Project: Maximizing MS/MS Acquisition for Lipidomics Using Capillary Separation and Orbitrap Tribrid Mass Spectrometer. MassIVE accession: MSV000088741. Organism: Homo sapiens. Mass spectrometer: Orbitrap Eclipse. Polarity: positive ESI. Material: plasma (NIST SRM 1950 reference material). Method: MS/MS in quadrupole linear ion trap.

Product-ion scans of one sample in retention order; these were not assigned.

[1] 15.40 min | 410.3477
Dominant, above 70% of base peak	89.070	133.073
Major, 30-70%	85.031	56.953	71.060	177.052
Minor, 10-30%	239.109	88.110	392.320	271.994

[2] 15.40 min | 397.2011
Dominant, above 70% of base peak	121.053	89.064	165.044
Major, 30-70%	71.099	271.173	133.090
Minor, 10-30%	85.075	56.990	209.107	247.175

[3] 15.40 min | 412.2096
Dominant, above 70% of base peak	184.028	104.117
Minor, 10-30%	87.064	394.139	202.123
Trace, below 10%	121.114	312.235	86.116	306.265	71.014

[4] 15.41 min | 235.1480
Dominant, above 70% of base peak	179.136	56.961
Minor, 10-30%	90.992	133.138	95.076	123.097	81.054	105.035	109.130	217.211

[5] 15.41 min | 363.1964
Dominant, above 70% of base peak	57.059	89.066
Major, 30-70%	149.005	71.028	202.145	123.147	133.003	195.177
Minor, 10-30%	284.915	142.978

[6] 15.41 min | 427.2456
Dominant, above 70% of base peak	203.167
Major, 30-70%	85.063
Minor, 10-30%	185.085	139.181	71.082	121.101
Trace, below 10%	57.037	86.055	59.997	81.088

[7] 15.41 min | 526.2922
Dominant, above 70% of base peak	133.059	89.076
Major, 30-70%	509.429	71.084	177.101
Minor, 10-30%	327.237	385.304	85.035	57.030	242.261

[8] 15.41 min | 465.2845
Dominant, above 70% of base peak	365.361
Major, 30-70%	195.143
Minor, 10-30%	364.350	184.020	325.313	57.015	308.236	89.024	362.070
Trace, below 10%	353.225

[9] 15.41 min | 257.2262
Dominant, above 70% of base peak	56.933	201.170
Major, 30-70%	109.086	95.090	135.980	239.293	108.037	187.026	144.956	147.047

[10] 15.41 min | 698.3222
Dominant, above 70% of base peak	239.020
Major, 30-70%	224.994	221.032	295.130	299.071	369.136	167.099
Minor, 10-30%	149.085	635.359	281.010

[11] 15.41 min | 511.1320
Dominant, above 70% of base peak	384.802
Major, 30-70%	339.190
Minor, 10-30%	426.887	281.291	493.316	357.144	184.046	280.938	253.060	399.234

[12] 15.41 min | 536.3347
Dominant, above 70% of base peak	184.014	104.137
Major, 30-70%	299.086
Minor, 10-30%	518.344	414.971
Trace, below 10%	281.090	167.037	86.068	149.020	344.885

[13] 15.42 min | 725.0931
Dominant, above 70% of base peak	187.070	166.996
Major, 30-70%	184.068
Minor, 10-30%	216.156	102.139	121.079	618.019	574.352	146.979	284.239

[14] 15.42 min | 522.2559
Dominant, above 70% of base peak	184.068	104.077
Major, 30-70%	185.035	461.253
Minor, 10-30%	186.044	105.105	504.383
Trace, below 10%	86.078	167.961

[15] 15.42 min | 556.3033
Dominant, above 70% of base peak	133.067	89.060
Major, 30-70%	371.194	177.100
Minor, 10-30%	415.321
Trace, below 10%	283.208	327.247	221.072

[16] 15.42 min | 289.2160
Dominant, above 70% of base peak	289.218
Minor, 10-30%	271.219	227.212	109.147	121.073	243.182	99.065	95.033	135.044	215.104

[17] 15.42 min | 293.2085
Dominant, above 70% of base peak	221.057
Major, 30-70%	161.068	203.054	123.066	124.057
Minor, 10-30%	164.979
Trace, below 10%	101.066	179.167	171.096	276.151

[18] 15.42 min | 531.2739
Dominant, above 70% of base peak	119.100
Major, 30-70%	223.160
Minor, 10-30%	472.282	133.040	104.101
Trace, below 10%	72.981	184.006	105.105	359.221	111.084

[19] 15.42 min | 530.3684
Dominant, above 70% of base peak	104.115	471.342
Major, 30-70%	184.056	359.223	133.015
Minor, 10-30%	291.190	72.981	88.995	389.302	165.008

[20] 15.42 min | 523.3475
Dominant, above 70% of base peak	184.041
Major, 30-70%	462.210	186.050	185.047	105.078
Minor, 10-30%	505.417	187.088	106.085
Trace, below 10%	167.974	86.117

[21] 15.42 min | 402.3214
Dominant, above 70% of base peak	98.981
Major, 30-70%	225.028
Minor, 10-30%	295.127	238.996	127.140	221.018	283.212	299.060	313.118	148.999

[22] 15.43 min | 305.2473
Dominant, above 70% of base peak	111.079
Major, 30-70%	69.036
Minor, 10-30%	98.997
Trace, below 10%	83.071	113.002	199.251	258.294	286.338	166.055	165.020

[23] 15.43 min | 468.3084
Dominant, above 70% of base peak	89.079	133.042
Major, 30-70%	283.201	184.003	71.060	85.102	104.083	56.941
Minor, 10-30%	177.045	451.243

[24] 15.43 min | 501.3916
Dominant, above 70% of base peak	458.305
Minor, 10-30%	440.241	343.137	457.193
Trace, below 10%	338.275	359.161	243.079	96.959

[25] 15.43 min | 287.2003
Dominant, above 70% of base peak	269.179	111.034	99.099	175.030	180.114
Major, 30-70%	69.061	181.009	213.070	56.923
Minor, 10-30%	54.930

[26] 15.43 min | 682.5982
Dominant, above 70% of base peak	242.204
Major, 30-70%	184.036
Minor, 10-30%	611.335
Trace, below 10%	367.246	113.012	509.236	629.545	522.036	626.087	209.048

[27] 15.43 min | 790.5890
Dominant, above 70% of base peak	133.057	89.100
Major, 30-70%	183.907	71.027
Minor, 10-30%	87.021	731.426	177.039	773.351	85.082	550.470

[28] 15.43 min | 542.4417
Dominant, above 70% of base peak	483.289
Major, 30-70%	104.092
Trace, below 10%	86.105	146.923	337.339

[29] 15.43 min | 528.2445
Dominant, above 70% of base peak	387.367
Minor, 10-30%	88.070	356.265	62.010
Trace, below 10%	184.018	133.054	510.301	95.027	102.131	83.113

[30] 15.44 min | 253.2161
Dominant, above 70% of base peak	57.048	95.022
Major, 30-70%	197.110	71.010	109.089	69.017	81.029	83.104	141.095	225.257

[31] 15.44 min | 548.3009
Dominant, above 70% of base peak	184.096
Major, 30-70%	119.131
Minor, 10-30%	185.083	186.062	133.038	531.326
Trace, below 10%	89.107	120.041	134.083

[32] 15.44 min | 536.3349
Dominant, above 70% of base peak	104.126
Major, 30-70%	184.031	478.298
Minor, 10-30%	519.261	185.037	299.833	298.930	300.222	105.047	416.107

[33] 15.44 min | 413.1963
Dominant, above 70% of base peak	133.018
Minor, 10-30%	129.011	111.017	119.043	135.007
Trace, below 10%	279.122	80.990	83.060	68.991	395.318

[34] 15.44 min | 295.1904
Dominant, above 70% of base peak	225.059
Minor, 10-30%	91.024	72.987	295.187	56.987	227.007
Trace, below 10%	277.184	109.119	95.072	221.103

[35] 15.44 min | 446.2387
Dominant, above 70% of base peak	99.014	359.985
Minor, 10-30%	119.044	358.961	91.069	148.976	73.076	204.150	203.101
Trace, below 10%	334.749

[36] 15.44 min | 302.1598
Dominant, above 70% of base peak	98.962
Minor, 10-30%	102.121	213.006	123.161
Trace, below 10%	54.951	202.125	141.053	56.907	97.051	284.235

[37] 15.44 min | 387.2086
Dominant, above 70% of base peak	331.199
Minor, 10-30%	275.066	227.017
Trace, below 10%	93.097	90.998	224.886	81.090	301.078	241.059	67.017

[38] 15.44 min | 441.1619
Dominant, above 70% of base peak	89.080	121.052	133.073
Major, 30-70%	165.066	71.073	315.223	291.266	247.195
Minor, 10-30%	209.051	85.089

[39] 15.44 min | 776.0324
Dominant, above 70% of base peak	510.922
Major, 30-70%	426.786	542.841	715.957	468.868	514.616
Minor, 10-30%	515.042	605.914	591.876	384.716

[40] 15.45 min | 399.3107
Dominant, above 70% of base peak	199.023
Major, 30-70%	83.048	129.002	101.040	71.005	339.298	85.099	147.049	121.082	89.081

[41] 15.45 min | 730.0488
Dominant, above 70% of base peak	453.379	461.190
Major, 30-70%	184.101	724.158	378.882	679.882	658.356	207.995
Minor, 10-30%	279.278	511.390

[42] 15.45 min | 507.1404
Dominant, above 70% of base peak	184.163
Major, 30-70%	104.114
Minor, 10-30%	185.034	491.427	105.105	123.066
Trace, below 10%	124.109	86.068

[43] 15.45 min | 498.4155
Dominant, above 70% of base peak	102.123
Major, 30-70%	104.096	184.034
Minor, 10-30%	185.088	186.053	480.347	445.397
Trace, below 10%	85.077	133.021	123.088

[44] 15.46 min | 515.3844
Dominant, above 70% of base peak	184.079	104.130
Minor, 10-30%	497.438
Trace, below 10%	86.070

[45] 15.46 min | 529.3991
Dominant, above 70% of base peak	184.060	104.112
Minor, 10-30%	511.451	388.313
Trace, below 10%	89.079	133.079	86.081

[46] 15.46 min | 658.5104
Dominant, above 70% of base peak	89.030	133.077
Major, 30-70%	71.008	85.113
Minor, 10-30%	642.504	177.089	90.005	134.080	87.029
Trace, below 10%	184.114

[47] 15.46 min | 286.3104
Dominant, above 70% of base peak	57.949	171.001	172.026	57.037	201.075	268.257
Major, 30-70%	152.974	85.034	153.953	97.021

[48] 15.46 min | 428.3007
Dominant, above 70% of base peak	203.079
Major, 30-70%	204.073
Minor, 10-30%	139.098	185.112	85.014	140.084	121.077	56.949	186.139	184.102

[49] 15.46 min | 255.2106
Dominant, above 70% of base peak	199.164
Major, 30-70%	56.983	69.014
Minor, 10-30%	237.099	97.093	195.081	94.958	83.079	171.109	157.022

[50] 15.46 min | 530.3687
Dominant, above 70% of base peak	119.097	472.283	104.071
Major, 30-70%	133.136	89.106	184.047	360.237	72.947	105.041
Minor, 10-30%	223.189

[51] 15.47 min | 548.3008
Dominant, above 70% of base peak	184.021	119.048
Major, 30-70%	184.994
Minor, 10-30%	531.221	133.024	120.047	165.030	532.300	135.942	185.913

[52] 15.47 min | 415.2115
Dominant, above 70% of base peak	119.083
Major, 30-70%	120.047
Minor, 10-30%	121.139	399.379	80.981
Trace, below 10%	123.138	154.960	274.131	109.131	273.163

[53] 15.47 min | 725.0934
Dominant, above 70% of base peak	184.005
Major, 30-70%	102.088	285.182	518.126	216.108	123.119	217.134	298.170	202.182
Minor, 10-30%	618.875

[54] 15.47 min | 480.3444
Dominant, above 70% of base peak	104.110	339.323
Minor, 10-30%	337.217	338.327	184.009	61.931
Trace, below 10%	133.018	298.942	102.098	89.093

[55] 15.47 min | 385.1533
Dominant, above 70% of base peak	331.236
Major, 30-70%	275.074
Trace, below 10%	227.074

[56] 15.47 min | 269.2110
Dominant, above 70% of base peak	99.024
Major, 30-70%	54.948
Minor, 10-30%	56.934	69.040	213.056	81.011	83.073	109.088
Trace, below 10%	97.097	95.047

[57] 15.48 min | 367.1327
Dominant, above 70% of base peak	198.128	197.102
Minor, 10-30%	309.299
Trace, below 10%	101.128	85.078

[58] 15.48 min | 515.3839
Dominant, above 70% of base peak	184.090
Major, 30-70%	102.074	185.036	498.420
Minor, 10-30%	105.072	457.271	119.066	89.042
Trace, below 10%	133.103	359.192

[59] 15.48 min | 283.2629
Dominant, above 70% of base peak	143.120	142.130
Major, 30-70%	88.055
Minor, 10-30%	54.963	89.036	56.923	69.037	97.067
Trace, below 10%	71.055	95.018

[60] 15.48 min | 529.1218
Dominant, above 70% of base peak	184.136	104.097
Minor, 10-30%	511.379	388.253
Trace, below 10%	133.079	89.021	86.097

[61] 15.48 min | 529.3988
Dominant, above 70% of base peak	104.066	184.098	471.312
Major, 30-70%	359.167	133.082	291.290
Minor, 10-30%	89.097	72.974	164.997	185.117

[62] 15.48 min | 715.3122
Dominant, above 70% of base peak	174.105	622.314
Major, 30-70%	159.112	698.423
Minor, 10-30%	119.147	449.172	448.095	433.092	566.280	393.061

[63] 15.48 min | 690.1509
Dominant, above 70% of base peak	194.107
Major, 30-70%	212.112	168.136	177.071
Minor, 10-30%	151.073	84.111	133.084	184.053	166.115
Trace, below 10%	150.161

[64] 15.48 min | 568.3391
Dominant, above 70% of base peak	183.980
Major, 30-70%	509.246
Minor, 10-30%	147.005	550.372	86.114
Trace, below 10%	133.058	515.323	385.199	363.184	89.098

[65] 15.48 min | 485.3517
Dominant, above 70% of base peak	89.035	133.064
Major, 30-70%	120.955	88.101	165.088	291.170	247.167	71.053
Minor, 10-30%	184.135	177.108

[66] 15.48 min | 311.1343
Dominant, above 70% of base peak	255.138	239.048
Major, 30-70%	221.095	69.053	225.043	109.132
Minor, 10-30%	199.127	95.067	57.042	123.143

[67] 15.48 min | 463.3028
Dominant, above 70% of base peak	360.059
Major, 30-70%	430.132	359.049
Minor, 10-30%	342.123	222.999	72.984	299.129	167.106	445.296	149.027

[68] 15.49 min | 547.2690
Dominant, above 70% of base peak	184.019
Major, 30-70%	119.108
Minor, 10-30%	133.059	185.057	89.090	292.260	165.103	530.377
Trace, below 10%	404.163	177.021

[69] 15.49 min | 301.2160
Dominant, above 70% of base peak	180.056
Major, 30-70%	194.122	181.075	195.073	133.132	283.182	173.091	109.061	255.183
Minor, 10-30%	56.970

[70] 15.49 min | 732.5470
Dominant, above 70% of base peak	89.008	133.065
Major, 30-70%	184.046
Minor, 10-30%	85.069	177.078	87.088	70.987	117.006
Trace, below 10%	547.257	201.192

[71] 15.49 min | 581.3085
Dominant, above 70% of base peak	339.322	154.913
Minor, 10-30%	265.186	316.980	109.132
Trace, below 10%	184.090	247.181	81.037	94.947	135.067

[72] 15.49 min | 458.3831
Dominant, above 70% of base peak	315.176
Major, 30-70%	133.133	89.029	165.007	121.119
Minor, 10-30%	291.298	209.103	441.296	71.069	247.228

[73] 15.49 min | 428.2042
Dominant, above 70% of base peak	203.121
Major, 30-70%	204.121	85.016	139.048	185.080
Minor, 10-30%	71.044	184.073	140.065	104.087	121.061

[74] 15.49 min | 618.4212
Dominant, above 70% of base peak	184.082
Major, 30-70%	291.190	88.958	121.047	133.102	72.935
Minor, 10-30%	165.093	87.069	117.111	71.079

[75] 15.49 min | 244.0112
Dominant, above 70% of base peak	83.109
Major, 30-70%	54.999
Minor, 10-30%	159.887	73.060	226.189
Trace, below 10%	112.009	188.171	132.081	215.923	97.100

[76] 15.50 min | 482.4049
Dominant, above 70% of base peak	184.074	104.112
Minor, 10-30%	133.143	89.045	464.343	283.144	56.983	465.413	71.061	177.115

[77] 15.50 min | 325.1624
Dominant, above 70% of base peak	325.164	269.204
Minor, 10-30%	213.118	56.911
Trace, below 10%	307.170	95.021	109.129	97.073	85.037	81.020

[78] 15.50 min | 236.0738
Dominant, above 70% of base peak	219.103
Major, 30-70%	140.901	95.013	57.085
Minor, 10-30%	180.058	179.131	104.991	77.043
Trace, below 10%	58.010	104.012

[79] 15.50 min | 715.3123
Dominant, above 70% of base peak	174.151	623.244
Major, 30-70%	175.132	699.270	579.034	605.963	426.937	133.014	510.870	468.864

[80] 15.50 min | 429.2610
Dominant, above 70% of base peak	358.976	317.222
Major, 30-70%	301.161	204.109	203.121	133.119	205.098
Minor, 10-30%	169.147	185.078	189.013

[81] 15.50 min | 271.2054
Dominant, above 70% of base peak	121.039
Minor, 10-30%	93.069	88.984	44.930	215.169	95.036	164.964	225.212
Trace, below 10%	56.984	147.094

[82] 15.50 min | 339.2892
Dominant, above 70% of base peak	283.206
Minor, 10-30%	321.251	83.045	68.984	56.986	97.136	95.119	109.149	81.100	121.066

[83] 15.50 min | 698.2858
Dominant, above 70% of base peak	239.090	221.145	225.046
Major, 30-70%	295.048	299.094	174.069	369.128	148.988	159.096
Minor, 10-30%	166.968

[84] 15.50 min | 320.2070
Dominant, above 70% of base peak	303.080
Major, 30-70%	237.051
Minor, 10-30%	285.212	170.959	219.008
Trace, below 10%	221.093	302.166

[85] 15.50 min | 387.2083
Dominant, above 70% of base peak	332.152
Major, 30-70%	276.025
Minor, 10-30%	275.046	331.172
Trace, below 10%	129.028

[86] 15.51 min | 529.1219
Dominant, above 70% of base peak	104.105	471.265
Major, 30-70%	184.050	359.177	291.221	133.084
Minor, 10-30%	72.942	89.020	165.080	485.429

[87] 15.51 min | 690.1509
Dominant, above 70% of base peak	195.174	194.110
Major, 30-70%	213.103	168.122	212.040	177.999	169.072	325.123	177.141	184.088

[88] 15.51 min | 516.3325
Dominant, above 70% of base peak	459.272	104.118
Major, 30-70%	184.097	346.328
Minor, 10-30%	500.352	146.951	313.182	86.080
Trace, below 10%	381.371	159.008

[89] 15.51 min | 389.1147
Dominant, above 70% of base peak	333.141
Major, 30-70%	277.093	276.117
Minor, 10-30%	332.193	223.101	299.066	149.030	123.162	56.996	224.987

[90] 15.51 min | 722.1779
Dominant, above 70% of base peak	184.009
Minor, 10-30%	185.013
Trace, below 10%	138.135	139.019	706.181	88.975	120.988	406.432	147.065	86.042

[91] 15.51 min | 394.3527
Dominant, above 70% of base peak	85.094	195.083
Major, 30-70%	70.965	89.025	56.966	133.065	138.051	149.066
Minor, 10-30%	143.135	150.982

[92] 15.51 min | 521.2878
Dominant, above 70% of base peak	184.047	104.084
Minor, 10-30%	185.032	105.052	503.416
Trace, below 10%	86.120

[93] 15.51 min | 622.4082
Dominant, above 70% of base peak	184.063
Minor, 10-30%	566.208

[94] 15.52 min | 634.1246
Dominant, above 70% of base peak	113.123
Major, 30-70%	156.031
Minor, 10-30%	133.095	89.071	291.182
Trace, below 10%	184.074	177.133	551.962	247.217	121.076

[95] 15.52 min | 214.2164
Dominant, above 70% of base peak	56.994
Major, 30-70%	95.015	140.949
Minor, 10-30%	85.081	186.051	158.038
Trace, below 10%	77.049	69.017	114.043	144.128

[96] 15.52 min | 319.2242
Dominant, above 70% of base peak	56.981
Major, 30-70%	71.067	88.983
Minor, 10-30%	81.079	109.066	301.186	98.917	151.081	123.056	67.041

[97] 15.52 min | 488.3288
Dominant, above 70% of base peak	102.046
Minor, 10-30%	119.089	488.336	74.033
Trace, below 10%	135.105

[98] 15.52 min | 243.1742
Dominant, above 70% of base peak	56.937	225.150
Major, 30-70%	102.109	158.998	71.058	54.962	202.054	187.018	145.104	123.128

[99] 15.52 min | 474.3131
Dominant, above 70% of base peak	88.064
Minor, 10-30%	119.092
Trace, below 10%	397.303	159.035	60.046	331.167	127.094	387.186	216.050

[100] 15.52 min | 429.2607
Dominant, above 70% of base peak	216.079
Major, 30-70%	359.900
Minor, 10-30%	123.066	318.253	302.169	91.076	133.010	86.968	204.005	205.156

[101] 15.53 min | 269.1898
Dominant, above 70% of base peak	99.054
Major, 30-70%	213.164
Minor, 10-30%	54.946	56.919	83.055	81.037	69.010	85.060
Trace, below 10%	109.077	95.073

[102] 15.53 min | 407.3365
Dominant, above 70% of base peak	148.903
Minor, 10-30%	71.057	56.953	89.122	69.034	133.062	85.062	166.966
Trace, below 10%	111.079	389.280

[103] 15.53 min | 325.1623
Dominant, above 70% of base peak	183.139	121.029	70.977
Major, 30-70%	89.073	56.956	85.053	270.184	165.043
Minor, 10-30%	94.992	44.922

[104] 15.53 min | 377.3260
Dominant, above 70% of base peak	321.185	335.155
Major, 30-70%	56.921	70.973
Minor, 10-30%	88.973	85.080	148.999	164.959	303.045	133.044

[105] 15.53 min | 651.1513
Dominant, above 70% of base peak	156.075	113.140
Minor, 10-30%	119.065	550.959
Trace, below 10%	95.000	633.392	508.872	632.977	135.044	184.009

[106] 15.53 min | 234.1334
Dominant, above 70% of base peak	57.008	179.132
Minor, 10-30%	95.072	217.189	123.065	109.108
Trace, below 10%	91.047	133.100	67.035	151.095

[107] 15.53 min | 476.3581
Dominant, above 70% of base peak	239.034	159.012	369.211	295.061	299.082	225.082	381.363	221.044
Major, 30-70%	149.014	167.048

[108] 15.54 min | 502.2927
Dominant, above 70% of base peak	359.234	89.083	133.107	291.195
Major, 30-70%	165.014	121.083	485.431	247.180	209.108
Minor, 10-30%	177.119

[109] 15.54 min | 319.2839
Dominant, above 70% of base peak	56.977
Major, 30-70%	70.961	89.010	85.110
Minor, 10-30%	150.998	301.228	83.062	81.032	95.006	109.047

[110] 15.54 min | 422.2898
Dominant, above 70% of base peak	113.122
Major, 30-70%	422.290	149.049
Minor, 10-30%	85.112	56.942	109.107
Trace, below 10%	88.055	89.049	133.032

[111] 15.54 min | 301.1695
Dominant, above 70% of base peak	180.025
Major, 30-70%	194.032	181.111	195.175	173.133
Minor, 10-30%	133.174	255.206	95.057	57.031	159.089

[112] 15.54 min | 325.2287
Dominant, above 70% of base peak	269.137
Minor, 10-30%	213.119
Trace, below 10%	57.046	307.210	297.278

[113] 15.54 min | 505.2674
Dominant, above 70% of base peak	136.046
Minor, 10-30%	124.118
Trace, below 10%	123.088	364.317	218.126	162.027

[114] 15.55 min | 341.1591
Dominant, above 70% of base peak	91.061	99.035
Major, 30-70%	72.989
Minor, 10-30%	324.975	69.056	83.026	285.145	85.036	97.066	95.051

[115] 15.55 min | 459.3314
Dominant, above 70% of base peak	316.220
Major, 30-70%	89.032	133.088	165.087	315.175	121.072	225.053	158.989	239.074	149.059

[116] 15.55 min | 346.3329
Dominant, above 70% of base peak	246.202	102.048
Major, 30-70%	304.251	56.950	122.988	145.076	298.280	121.068
Minor, 10-30%	107.983	85.051

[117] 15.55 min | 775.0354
Dominant, above 70% of base peak	715.042
Major, 30-70%	467.758	202.058	509.901	485.237	225.119	541.735	577.763	239.108	216.187

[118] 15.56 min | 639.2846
Dominant, above 70% of base peak	583.288
Major, 30-70%	369.208	313.140
Minor, 10-30%	353.156	82.983
Trace, below 10%	527.139	180.971	283.086	331.161
